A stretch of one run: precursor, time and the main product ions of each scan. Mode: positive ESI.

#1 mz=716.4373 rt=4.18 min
424.828 = 108
442.795 = 112
459.818 = 159
579.987 = 90
680.154 = 426
681.141 = 128
696.186 = 84
698.142 = 999
698.311 = 165
699.124 = 259

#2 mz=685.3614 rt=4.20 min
353.937 = 999
354.120 = 188
354.944 = 122

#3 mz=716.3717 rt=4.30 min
459.796 = 86
547.968 = 79
580.004 = 99
680.169 = 579
680.368 = 80
681.159 = 218
696.227 = 87
698.140 = 999
698.327 = 143
699.114 = 268

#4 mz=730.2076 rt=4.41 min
279.992 = 327
354.003 = 424
396.710 = 457
397.987 = 999
430.897 = 440
523.366 = 315
556.836 = 387
666.342 = 310
686.616 = 512
710.992 = 464

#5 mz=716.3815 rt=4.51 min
333.273 = 516
353.900 = 379
383.936 = 694
428.686 = 529
498.772 = 453
571.051 = 365
581.115 = 614
666.959 = 491
685.101 = 461
697.139 = 999

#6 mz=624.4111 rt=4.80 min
178.897 = 299
308.000 = 688
336.862 = 412
350.803 = 449
376.772 = 408
403.803 = 289
460.022 = 315
478.911 = 999
580.084 = 398
605.022 = 354

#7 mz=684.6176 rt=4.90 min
348.741 = 586
351.826 = 631
353.983 = 567
428.816 = 999
494.022 = 348
505.852 = 588
538.991 = 377
637.103 = 610
666.129 = 658
667.209 = 491

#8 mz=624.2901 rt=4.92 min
279.959 = 621
395.837 = 711
454.741 = 879
488.899 = 677
520.147 = 490
543.022 = 412
564.210 = 458
576.959 = 419
594.179 = 566
607.178 = 999

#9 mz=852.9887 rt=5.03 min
398.159 = 278
399.168 = 84
560.264 = 40
706.405 = 999
706.659 = 32
707.391 = 784
707.643 = 50
708.362 = 288
708.658 = 32
709.468 = 31

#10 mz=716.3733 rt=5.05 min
323.880 = 273
353.914 = 771
355.744 = 408
481.840 = 999
482.864 = 592
531.928 = 251
555.809 = 256
556.855 = 590
576.178 = 242
686.107 = 280

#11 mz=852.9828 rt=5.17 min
398.116 = 247
398.302 = 52
399.121 = 77
493.030 = 82
569.044 = 82
706.382 = 999
706.648 = 74
707.391 = 729
708.382 = 181
709.410 = 44

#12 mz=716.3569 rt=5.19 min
353.938 = 999
354.998 = 317
355.974 = 493
381.915 = 407
382.993 = 509
383.938 = 578
481.770 = 833
557.023 = 351
587.015 = 439
655.025 = 325

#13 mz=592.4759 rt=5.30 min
335.797 = 598
336.804 = 999
337.778 = 150
346.741 = 77
347.821 = 84
374.832 = 153
446.861 = 223
463.864 = 107
464.905 = 597
465.858 = 102

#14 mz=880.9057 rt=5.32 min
481.272 = 20
568.094 = 130
568.242 = 28
593.114 = 872
593.353 = 106
594.186 = 257
595.140 = 999
595.390 = 21
596.132 = 250
609.058 = 29

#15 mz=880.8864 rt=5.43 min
483.210 = 939
592.002 = 961
593.997 = 841
635.876 = 753
818.179 = 665
834.085 = 726
842.241 = 627
850.304 = 932
852.959 = 999
862.256 = 797

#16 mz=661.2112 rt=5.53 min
315.928 = 297
316.875 = 50
367.962 = 999
368.170 = 28
368.941 = 128
537.016 = 12

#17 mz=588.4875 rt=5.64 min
275.981 = 63
306.034 = 116
331.788 = 640
332.768 = 999
333.786 = 177
334.675 = 57
442.849 = 208
460.860 = 514
461.849 = 112
553.029 = 82

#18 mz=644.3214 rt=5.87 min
304.847 = 88
316.872 = 71
334.820 = 221
348.864 = 156
364.775 = 200
391.745 = 999
392.733 = 352
486.816 = 85
517.830 = 256
518.811 = 84

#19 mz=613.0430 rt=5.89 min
287.971 = 85
317.963 = 999
319.048 = 136
493.050 = 139
546.145 = 38
564.110 = 75
565.115 = 34
565.312 = 33
593.138 = 52
594.159 = 71

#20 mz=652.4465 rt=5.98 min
306.888 = 69
318.793 = 105
323.802 = 55
334.823 = 109
335.818 = 59
336.871 = 122
365.817 = 170
395.809 = 999
396.802 = 181
523.919 = 88

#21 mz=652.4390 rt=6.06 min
306.825 = 72
318.785 = 100
323.784 = 56
334.763 = 130
335.786 = 112
336.828 = 159
365.832 = 201
395.821 = 999
396.793 = 181
523.882 = 91

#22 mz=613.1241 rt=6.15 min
327.973 = 999
459.026 = 447
460.917 = 183
477.020 = 234
492.959 = 191
511.037 = 417
577.139 = 215
593.117 = 304
595.140 = 434
596.107 = 187

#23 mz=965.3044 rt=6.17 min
384.894 = 282
601.117 = 360
635.189 = 217
666.181 = 248
667.193 = 940
836.241 = 183
945.377 = 325
946.404 = 216
947.354 = 999
948.445 = 187

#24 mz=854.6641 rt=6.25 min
677.115 = 493
698.868 = 999
719.240 = 471
731.209 = 495
758.034 = 475
770.428 = 491
808.214 = 733
808.684 = 462
818.308 = 459
823.241 = 455

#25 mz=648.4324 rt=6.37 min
311.793 = 54
333.773 = 78
334.819 = 214
361.738 = 96
362.782 = 84
364.785 = 166
391.785 = 999
392.760 = 336
393.778 = 70
519.827 = 49

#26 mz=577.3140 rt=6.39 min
179.962 = 178
195.943 = 181
279.305 = 109
279.957 = 999
280.960 = 157
297.938 = 131
442.967 = 110
459.004 = 431
541.195 = 122
559.079 = 359

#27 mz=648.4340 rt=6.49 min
333.821 = 70
334.841 = 215
361.807 = 91
362.800 = 65
364.802 = 168
389.842 = 68
391.790 = 999
392.758 = 319
488.865 = 53
519.794 = 65

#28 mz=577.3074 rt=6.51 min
179.946 = 198
195.964 = 182
279.947 = 999
282.005 = 175
297.934 = 159
442.970 = 105
458.983 = 461
459.949 = 103
541.121 = 110
559.134 = 245

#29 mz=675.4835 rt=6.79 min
324.983 = 999
326.012 = 213
607.087 = 94
624.319 = 95
624.782 = 192
625.107 = 309
626.095 = 81
643.121 = 304
644.142 = 122
657.178 = 152

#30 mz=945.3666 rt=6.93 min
560.927 = 16
561.888 = 14
646.310 = 71
647.289 = 52
648.106 = 999
648.310 = 129
649.075 = 181
689.011 = 33
690.058 = 25
817.249 = 13

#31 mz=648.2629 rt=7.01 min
333.831 = 86
334.809 = 191
349.982 = 340
361.790 = 67
364.783 = 191
389.759 = 82
391.793 = 999
392.789 = 286
519.896 = 102
547.914 = 74

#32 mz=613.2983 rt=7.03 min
317.930 = 751
395.990 = 401
428.959 = 443
449.928 = 412
463.960 = 430
494.958 = 699
578.162 = 482
594.027 = 940
595.069 = 999
596.401 = 355

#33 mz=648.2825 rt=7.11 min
333.827 = 68
334.774 = 167
360.728 = 67
361.752 = 110
364.809 = 226
390.786 = 75
391.770 = 999
392.766 = 303
393.740 = 66
520.946 = 66

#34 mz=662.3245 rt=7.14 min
310.803 = 412
333.811 = 388
351.862 = 452
391.747 = 589
490.773 = 446
537.093 = 380
616.960 = 615
623.247 = 401
630.046 = 744
643.105 = 999

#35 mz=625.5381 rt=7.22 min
222.945 = 57
278.926 = 513
279.947 = 113
311.001 = 175
338.046 = 48
371.862 = 43
542.014 = 63
576.139 = 51
589.118 = 999
590.050 = 115

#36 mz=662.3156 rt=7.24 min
201.865 = 468
305.928 = 523
310.241 = 460
497.059 = 999
515.001 = 847
534.137 = 609
554.366 = 538
579.116 = 641
607.209 = 598
643.225 = 467

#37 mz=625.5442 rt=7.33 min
222.950 = 247
278.956 = 606
298.141 = 345
362.022 = 249
436.959 = 281
444.897 = 287
527.272 = 311
589.150 = 999
590.141 = 264
606.087 = 355

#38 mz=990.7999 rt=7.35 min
936.215 = 275
937.239 = 175
953.288 = 219
953.551 = 204
953.800 = 208
954.271 = 657
955.165 = 178
971.474 = 323
972.208 = 999
972.439 = 287

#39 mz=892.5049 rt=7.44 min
730.296 = 338
731.321 = 188
756.229 = 158
774.382 = 164
838.345 = 309
839.373 = 239
856.400 = 999
857.367 = 319
874.378 = 839
875.385 = 246

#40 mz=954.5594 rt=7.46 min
515.092 = 341
918.187 = 391
922.456 = 665
925.994 = 302
935.043 = 472
935.314 = 573
935.667 = 594
935.982 = 348
936.393 = 999
937.437 = 391

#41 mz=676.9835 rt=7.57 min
281.959 = 350
325.010 = 836
377.952 = 421
378.779 = 379
380.003 = 797
431.522 = 403
491.084 = 465
616.397 = 477
657.196 = 999
658.176 = 414

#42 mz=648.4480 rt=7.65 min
330.858 = 95
333.814 = 126
334.803 = 158
364.787 = 169
367.929 = 101
391.776 = 999
392.670 = 199
413.822 = 115
488.868 = 130
565.109 = 99

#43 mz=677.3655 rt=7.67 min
201.988 = 218
295.950 = 208
479.011 = 179
496.987 = 706
515.079 = 999
516.048 = 149
523.134 = 140
548.118 = 109
641.063 = 244
659.013 = 199

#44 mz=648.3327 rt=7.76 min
334.825 = 278
335.822 = 138
360.827 = 62
361.737 = 54
364.793 = 280
365.800 = 78
391.745 = 999
392.729 = 290
393.749 = 114
519.917 = 68

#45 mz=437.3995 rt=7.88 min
228.972 = 236
258.984 = 395
285.022 = 217
291.960 = 229
302.957 = 999
303.960 = 309
376.803 = 455
406.897 = 340
419.135 = 662
421.022 = 273

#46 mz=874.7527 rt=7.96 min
549.138 = 725
550.149 = 285
575.205 = 203
628.173 = 202
756.291 = 297
839.374 = 225
842.460 = 324
843.436 = 194
856.376 = 999
857.382 = 413

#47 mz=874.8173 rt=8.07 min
549.020 = 168
575.156 = 165
730.308 = 781
731.259 = 311
756.303 = 181
774.259 = 202
838.407 = 195
855.246 = 119
856.394 = 999
857.339 = 234

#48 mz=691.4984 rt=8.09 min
295.936 = 218
453.083 = 211
467.920 = 198
479.035 = 259
497.044 = 485
498.008 = 239
515.034 = 999
516.069 = 322
537.116 = 225
673.218 = 377

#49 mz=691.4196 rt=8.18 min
296.001 = 282
297.007 = 293
392.802 = 322
453.001 = 354
497.002 = 999
515.133 = 477
516.070 = 340
539.142 = 343
621.334 = 363
633.147 = 289

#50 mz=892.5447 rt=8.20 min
730.310 = 849
731.279 = 177
756.299 = 300
774.343 = 232
838.403 = 220
856.415 = 512
873.747 = 166
874.351 = 999
874.660 = 199
875.294 = 162

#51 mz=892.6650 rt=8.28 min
730.308 = 809
731.298 = 267
756.241 = 563
774.347 = 233
843.270 = 168
856.350 = 470
857.330 = 314
873.272 = 153
874.379 = 999
875.327 = 324

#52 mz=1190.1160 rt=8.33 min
529.148 = 386
546.235 = 396
547.196 = 410
577.175 = 999
594.110 = 376
595.267 = 415
844.409 = 390
891.622 = 501
1171.631 = 545
1172.600 = 465

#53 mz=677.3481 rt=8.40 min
297.924 = 999
298.950 = 805
378.897 = 619
548.912 = 617
578.212 = 655
589.116 = 570
640.105 = 467
641.145 = 430
641.350 = 457
657.245 = 504

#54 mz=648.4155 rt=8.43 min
332.767 = 118
333.783 = 96
334.771 = 274
361.746 = 169
362.760 = 115
364.841 = 160
391.786 = 999
392.746 = 279
519.951 = 182
619.073 = 88

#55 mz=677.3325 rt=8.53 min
286.928 = 715
295.982 = 681
329.998 = 558
361.928 = 662
364.983 = 471
382.849 = 605
624.241 = 999
644.113 = 610
659.145 = 740
660.249 = 532

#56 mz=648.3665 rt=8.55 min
334.748 = 327
335.007 = 809
336.034 = 329
350.061 = 157
351.842 = 151
361.730 = 220
391.740 = 999
392.753 = 568
460.858 = 157
519.781 = 190

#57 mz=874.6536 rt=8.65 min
549.132 = 257
730.241 = 494
731.282 = 304
756.257 = 559
757.243 = 302
838.367 = 253
839.520 = 182
842.399 = 163
856.378 = 999
857.364 = 470

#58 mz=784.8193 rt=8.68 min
363.191 = 220
666.203 = 172
738.225 = 154
747.334 = 169
748.349 = 275
749.279 = 154
752.209 = 238
765.281 = 999
766.337 = 334
767.257 = 254

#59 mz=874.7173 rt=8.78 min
730.285 = 999
731.252 = 382
738.216 = 44
756.297 = 163
757.245 = 64
774.306 = 132
775.268 = 35
838.394 = 69
856.404 = 275
857.401 = 115

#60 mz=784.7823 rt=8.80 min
312.866 = 340
414.817 = 336
470.068 = 497
615.022 = 436
739.216 = 410
747.210 = 337
750.303 = 375
765.314 = 326
767.251 = 999
768.274 = 500

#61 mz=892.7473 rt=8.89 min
730.300 = 781
731.295 = 388
757.280 = 150
774.337 = 174
838.373 = 122
856.374 = 266
857.363 = 175
874.045 = 438
874.387 = 999
875.348 = 317

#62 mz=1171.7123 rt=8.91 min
820.358 = 164
1017.497 = 213
1099.515 = 338
1100.589 = 149
1117.619 = 449
1135.582 = 738
1136.108 = 157
1136.585 = 206
1151.680 = 217
1153.593 = 999

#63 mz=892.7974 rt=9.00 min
327.976 = 233
730.297 = 703
731.275 = 343
756.298 = 285
774.277 = 300
838.426 = 217
856.400 = 551
857.432 = 371
874.371 = 999
875.394 = 250

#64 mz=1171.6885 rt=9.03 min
634.974 = 238
1053.439 = 272
1099.595 = 263
1117.197 = 251
1117.557 = 469
1135.180 = 237
1135.642 = 999
1136.578 = 312
1153.540 = 831
1154.550 = 298

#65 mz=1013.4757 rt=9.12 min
333.869 = 11
335.972 = 277
336.923 = 34
516.113 = 40
517.177 = 13
518.064 = 999
519.045 = 166

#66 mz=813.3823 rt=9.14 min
318.068 = 999
319.050 = 114
501.079 = 30
516.084 = 45
518.089 = 122
519.075 = 38
541.866 = 21
665.460 = 31
735.325 = 46
795.194 = 31

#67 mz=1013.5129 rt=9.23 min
335.971 = 518
336.977 = 53
353.925 = 16
516.136 = 78
517.211 = 34
518.048 = 999
519.051 = 184
697.182 = 17
982.429 = 11

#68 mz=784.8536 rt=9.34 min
480.116 = 853
522.269 = 495
526.929 = 999
544.834 = 590
592.147 = 668
603.211 = 569
702.231 = 488
766.209 = 729
767.245 = 484
768.148 = 485

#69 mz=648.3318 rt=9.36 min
244.897 = 84
283.790 = 85
335.050 = 999
336.033 = 164
351.056 = 166
391.817 = 251
392.682 = 196
449.034 = 81
474.015 = 127
523.053 = 89

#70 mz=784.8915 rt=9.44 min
683.947 = 592
684.274 = 999
701.018 = 603
702.905 = 878
709.563 = 579
715.179 = 834
738.022 = 593
765.015 = 703
766.902 = 822
768.149 = 723

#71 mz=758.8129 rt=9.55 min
298.133 = 423
480.218 = 321
575.506 = 394
577.165 = 284
633.273 = 283
674.202 = 595
712.283 = 357
740.452 = 405
741.440 = 999
747.413 = 311

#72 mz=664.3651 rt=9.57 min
232.001 = 581
236.991 = 540
295.928 = 495
336.017 = 560
351.110 = 999
390.871 = 605
551.203 = 539
632.990 = 722
647.339 = 898
648.335 = 641

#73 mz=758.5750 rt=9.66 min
308.087 = 125
312.155 = 122
421.178 = 201
441.022 = 141
584.959 = 160
720.859 = 167
721.330 = 999
722.367 = 340
726.147 = 147
741.225 = 124

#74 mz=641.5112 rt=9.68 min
228.116 = 718
253.991 = 999
328.054 = 712
335.867 = 699
349.033 = 864
434.971 = 935
435.966 = 760
484.925 = 892
611.555 = 768
622.274 = 843

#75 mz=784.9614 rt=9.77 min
215.979 = 155
311.897 = 263
454.244 = 199
470.142 = 144
472.221 = 999
502.192 = 149
504.194 = 256
707.366 = 202
767.447 = 234
768.328 = 239

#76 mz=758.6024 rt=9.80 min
297.993 = 575
500.959 = 478
627.803 = 645
641.241 = 450
671.522 = 445
709.305 = 430
736.494 = 448
740.077 = 999
740.530 = 496
741.143 = 541

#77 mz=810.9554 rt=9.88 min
291.029 = 159
291.969 = 121
354.012 = 103
513.134 = 166
667.130 = 103
749.387 = 233
793.139 = 284
793.451 = 999
794.182 = 216
794.457 = 414

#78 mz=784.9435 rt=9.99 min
325.958 = 166
462.814 = 112
472.205 = 194
505.187 = 96
637.290 = 79
683.036 = 79
701.209 = 103
767.265 = 117
781.455 = 434
782.536 = 999

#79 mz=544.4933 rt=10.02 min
214.960 = 56
233.959 = 60
377.129 = 999
378.086 = 251
393.184 = 187
403.038 = 73
411.096 = 124
412.058 = 56
412.865 = 73
529.177 = 263

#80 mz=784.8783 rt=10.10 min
520.173 = 214
522.209 = 221
529.304 = 265
695.460 = 213
696.334 = 283
701.278 = 271
747.110 = 230
771.553 = 431
781.536 = 631
782.523 = 999

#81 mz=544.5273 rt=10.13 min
209.003 = 265
216.991 = 257
269.978 = 215
335.053 = 360
377.167 = 999
391.835 = 367
497.240 = 231
527.017 = 296
528.802 = 209
529.106 = 341

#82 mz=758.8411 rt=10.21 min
357.178 = 451
462.962 = 999
563.022 = 598
578.803 = 446
641.206 = 569
665.711 = 723
672.148 = 489
677.109 = 569
698.803 = 612
711.245 = 522

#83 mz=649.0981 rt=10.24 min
335.036 = 86
353.968 = 154
355.002 = 87
520.004 = 126
599.350 = 91
603.376 = 93
618.248 = 999
619.233 = 290
620.219 = 111
631.211 = 123

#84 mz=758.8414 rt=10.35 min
376.804 = 485
460.907 = 454
501.185 = 500
641.257 = 838
675.273 = 999
678.232 = 650
739.216 = 437
739.574 = 651
740.380 = 599
741.119 = 481

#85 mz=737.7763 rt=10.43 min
236.049 = 452
474.180 = 810
480.242 = 510
654.279 = 784
655.189 = 422
691.313 = 355
692.153 = 438
718.283 = 456
719.342 = 377
720.193 = 999

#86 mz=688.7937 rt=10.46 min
391.051 = 529
409.129 = 399
549.421 = 554
589.199 = 439
612.960 = 349
641.261 = 388
642.293 = 713
643.256 = 673
658.412 = 425
671.392 = 999

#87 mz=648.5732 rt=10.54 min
303.909 = 95
316.937 = 126
317.889 = 103
333.848 = 88
335.005 = 999
335.947 = 770
520.032 = 119
560.083 = 524
603.276 = 86
618.262 = 122

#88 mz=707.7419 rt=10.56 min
410.931 = 688
625.169 = 604
663.386 = 588
671.273 = 673
677.282 = 802
688.412 = 779
689.185 = 530
689.430 = 659
691.206 = 999
691.532 = 584

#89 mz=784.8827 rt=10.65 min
501.185 = 817
504.075 = 496
505.167 = 519
527.149 = 536
599.315 = 519
601.515 = 735
700.325 = 508
702.022 = 496
780.409 = 598
782.590 = 999

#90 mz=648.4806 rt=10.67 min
207.073 = 116
303.961 = 187
316.976 = 143
318.064 = 117
334.989 = 999
336.007 = 674
336.900 = 118
560.112 = 459
561.017 = 123
631.211 = 203

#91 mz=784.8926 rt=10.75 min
502.171 = 999
504.134 = 674
510.972 = 562
527.286 = 550
601.150 = 658
655.488 = 540
671.080 = 815
673.175 = 557
747.542 = 939
782.498 = 896

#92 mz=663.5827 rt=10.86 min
349.032 = 576
481.139 = 374
495.166 = 306
523.382 = 439
536.127 = 347
551.214 = 999
562.930 = 319
581.076 = 326
601.167 = 315
607.210 = 913

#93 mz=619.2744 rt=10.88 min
322.772 = 328
339.009 = 619
340.168 = 293
437.049 = 999
519.928 = 381
523.149 = 346
541.178 = 313
599.272 = 292
600.203 = 572
617.465 = 268

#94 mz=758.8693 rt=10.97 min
323.959 = 694
391.022 = 825
478.193 = 998
659.365 = 638
675.554 = 999
678.262 = 716
679.082 = 818
712.263 = 687
739.384 = 880
756.616 = 839

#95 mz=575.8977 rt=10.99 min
280.053 = 223
327.869 = 238
455.074 = 585
517.428 = 268
539.290 = 310
540.274 = 277
556.524 = 272
557.288 = 396
558.279 = 999
561.116 = 338

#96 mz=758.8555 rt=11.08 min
479.127 = 704
480.066 = 620
501.254 = 785
503.181 = 811
623.294 = 748
640.358 = 999
672.443 = 612
672.959 = 740
694.960 = 631
743.412 = 783

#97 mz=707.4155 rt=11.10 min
393.092 = 810
518.178 = 682
639.331 = 749
659.349 = 782
670.370 = 735
675.215 = 999
676.307 = 704
688.321 = 711
689.280 = 962
705.392 = 633

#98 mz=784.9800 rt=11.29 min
501.171 = 347
503.031 = 452
504.170 = 293
522.141 = 185
529.294 = 325
599.460 = 254
779.492 = 397
780.500 = 449
781.450 = 999
782.494 = 376

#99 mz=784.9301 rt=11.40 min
452.230 = 430
501.179 = 940
504.167 = 444
527.104 = 480
529.160 = 707
599.342 = 475
601.287 = 999
695.238 = 577
766.212 = 488
781.435 = 500

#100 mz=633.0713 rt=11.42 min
319.039 = 999
320.057 = 150
321.099 = 25
335.948 = 217
337.015 = 41
351.972 = 30
436.995 = 165
531.074 = 34
550.090 = 18
613.258 = 28

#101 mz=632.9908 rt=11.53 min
319.071 = 999
320.058 = 171
321.105 = 40
335.949 = 192
336.891 = 35
375.039 = 35
471.025 = 50
531.119 = 136
532.058 = 34
594.835 = 38

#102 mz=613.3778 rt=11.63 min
335.866 = 312
385.209 = 271
414.987 = 359
461.018 = 424
531.018 = 415
532.887 = 425
593.186 = 222
594.132 = 414
595.386 = 374
597.306 = 999

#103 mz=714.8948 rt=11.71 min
575.448 = 275
640.333 = 438
641.392 = 202
642.363 = 37
666.324 = 39
695.516 = 69
696.374 = 999
696.934 = 59
697.369 = 313
698.447 = 35

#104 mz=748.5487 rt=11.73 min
353.082 = 71
388.989 = 61
462.033 = 83
463.030 = 108
464.107 = 110
508.143 = 62
510.063 = 999
511.016 = 317
591.410 = 178
700.397 = 74

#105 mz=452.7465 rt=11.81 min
172.162 = 59
173.079 = 25
184.125 = 44
185.055 = 17
310.219 = 113
311.198 = 34
312.219 = 999
313.192 = 214
314.279 = 20
435.095 = 68

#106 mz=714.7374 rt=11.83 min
575.406 = 999
633.255 = 20
640.329 = 164
641.411 = 94
642.302 = 25
695.334 = 31
695.647 = 19
696.332 = 384
696.758 = 30
697.371 = 174

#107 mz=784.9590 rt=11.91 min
501.167 = 999
502.119 = 250
527.223 = 240
529.234 = 320
599.439 = 355
601.441 = 302
766.531 = 286
779.396 = 252
781.507 = 300
782.028 = 326

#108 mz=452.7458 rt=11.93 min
172.116 = 27
184.117 = 36
310.204 = 130
311.146 = 26
312.220 = 999
313.205 = 314
313.342 = 52
314.209 = 28
434.703 = 32
435.131 = 76

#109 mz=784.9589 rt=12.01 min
501.162 = 999
502.172 = 510
527.311 = 322
529.197 = 655
599.467 = 383
601.312 = 341
602.414 = 429
779.618 = 663
780.467 = 647
781.546 = 585

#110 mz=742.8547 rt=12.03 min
601.469 = 999
601.697 = 110
602.429 = 445
603.415 = 56

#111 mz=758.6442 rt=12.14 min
283.102 = 999
284.140 = 167
501.131 = 239
616.324 = 168
617.377 = 236
618.420 = 158
722.331 = 107
740.374 = 170
741.455 = 516
742.318 = 111

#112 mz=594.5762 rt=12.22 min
226.883 = 971
228.885 = 172
295.988 = 342
526.234 = 178
544.230 = 195
558.254 = 999
559.252 = 273
575.215 = 267
576.253 = 981
577.271 = 203

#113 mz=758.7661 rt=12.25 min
283.131 = 393
501.197 = 999
502.211 = 564
503.160 = 249
617.469 = 467
618.372 = 276
713.174 = 289
739.411 = 269
741.441 = 337
756.599 = 618

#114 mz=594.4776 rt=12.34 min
226.906 = 784
295.951 = 434
508.118 = 216
526.178 = 294
544.161 = 332
545.225 = 215
558.199 = 376
559.349 = 241
576.271 = 999
577.205 = 513

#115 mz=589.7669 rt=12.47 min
212.806 = 841
226.913 = 979
324.834 = 418
432.010 = 602
506.044 = 684
507.202 = 982
570.395 = 999
571.116 = 817
571.358 = 391
572.470 = 370

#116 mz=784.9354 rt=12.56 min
501.228 = 999
502.196 = 646
503.243 = 309
527.229 = 542
528.236 = 325
529.272 = 742
599.438 = 318
601.456 = 357
779.542 = 386
781.544 = 382

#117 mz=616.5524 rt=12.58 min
207.859 = 180
335.913 = 196
337.139 = 113
429.147 = 115
541.436 = 139
559.209 = 169
586.232 = 145
587.158 = 135
597.412 = 999
598.274 = 354

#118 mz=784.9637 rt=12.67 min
501.247 = 999
502.238 = 163
527.278 = 594
529.230 = 507
530.196 = 159
577.355 = 150
599.404 = 278
601.378 = 156
781.452 = 237
782.436 = 135

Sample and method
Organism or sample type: Fungi
Acquired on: amaZon X
Study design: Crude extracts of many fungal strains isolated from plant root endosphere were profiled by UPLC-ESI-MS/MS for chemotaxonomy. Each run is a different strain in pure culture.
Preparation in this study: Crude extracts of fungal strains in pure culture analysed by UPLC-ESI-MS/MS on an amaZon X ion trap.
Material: crude extract of pure fungal culture
Setting: root endosphere isolate
Method: UPLC-ESI-MS/MS, amaZon X
Study: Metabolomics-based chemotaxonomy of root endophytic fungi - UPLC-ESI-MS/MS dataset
